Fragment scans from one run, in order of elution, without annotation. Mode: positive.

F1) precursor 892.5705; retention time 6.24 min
195.004 (37), 211.136 (7), 306.277 (6), 357.278 (10), 461.331 (8), 462.336 (6), 500.274 (100), 501.276 (24), 501.316 (7), 502.272 (10)

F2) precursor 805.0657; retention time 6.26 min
357.275 (11), 358.281 (3), 375.287 (3), 410.323 (11), 411.330 (3), 415.279 (100), 416.282 (17), 433.289 (13), 434.293 (3), 608.418 (3)

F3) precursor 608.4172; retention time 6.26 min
165.091 (12), 175.141 (4), 189.160 (5), 221.153 (4), 339.262 (8), 357.275 (100), 358.285 (23), 359.295 (4), 449.259 (8), 467.279 (4)

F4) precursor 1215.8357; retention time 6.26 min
357.279 (3), 431.251 (39), 432.251 (11), 433.254 (4), 823.532 (100), 824.538 (53), 825.544 (15), 826.533 (3), 827.512 (2), 1215.829 (4)

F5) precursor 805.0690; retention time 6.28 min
357.278 (11), 358.280 (4), 375.290 (5), 410.327 (9), 411.329 (4), 415.282 (100), 416.285 (15), 433.293 (15), 608.419 (4), 608.918 (4)

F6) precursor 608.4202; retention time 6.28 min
149.133 (4), 165.087 (4), 166.096 (5), 221.145 (5), 339.269 (12), 357.275 (100), 358.282 (36), 449.256 (11), 467.263 (6), 599.421 (5)

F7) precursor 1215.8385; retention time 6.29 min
419.354 (3), 431.208 (3), 431.253 (43), 432.260 (3), 785.582 (3), 821.533 (3), 823.534 (100), 824.537 (62), 825.539 (13), 826.533 (3)

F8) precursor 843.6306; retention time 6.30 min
357.278 (22), 365.312 (12), 383.327 (15), 395.285 (6), 397.308 (85), 398.307 (28), 401.349 (6), 415.316 (100), 416.318 (25), 454.388 (5)

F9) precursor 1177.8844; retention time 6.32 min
357.276 (100), 358.279 (28), 375.287 (48), 376.292 (11), 767.587 (7), 783.576 (12), 784.577 (8), 785.590 (55), 786.593 (33), 787.598 (10)

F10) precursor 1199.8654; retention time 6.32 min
413.262 (100), 414.270 (29), 415.278 (77), 416.283 (18), 433.294 (12), 805.557 (15), 806.559 (7), 807.568 (58), 808.574 (39), 809.578 (8)

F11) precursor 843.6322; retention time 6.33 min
355.259 (4), 357.281 (10), 379.296 (4), 383.329 (6), 397.310 (98), 398.312 (28), 399.324 (5), 414.310 (4), 415.321 (100), 416.325 (35)

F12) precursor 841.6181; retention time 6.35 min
355.262 (8), 357.272 (4), 379.296 (5), 397.306 (100), 398.313 (25), 413.300 (5), 415.317 (91), 416.320 (26), 417.323 (4), 449.282 (5)

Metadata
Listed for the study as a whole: Homo sapiens, Bacteria
Acquired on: Orbitrap Fusion
Preparation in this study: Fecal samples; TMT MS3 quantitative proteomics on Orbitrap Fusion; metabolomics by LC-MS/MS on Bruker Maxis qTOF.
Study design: Fecal samples from patients with ulcerative colitis of varying endoscopic severity were profiled by metabolomics and TMT metaproteomics. The design compares severity groups (UC 1 to 5) based on clinical endoscopic scores.
Data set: UC Severity Multiomics MSV000082094
Keywords: Ulcerative Colitis, Metaproteomics, Quantitative Proteomics
MassIVE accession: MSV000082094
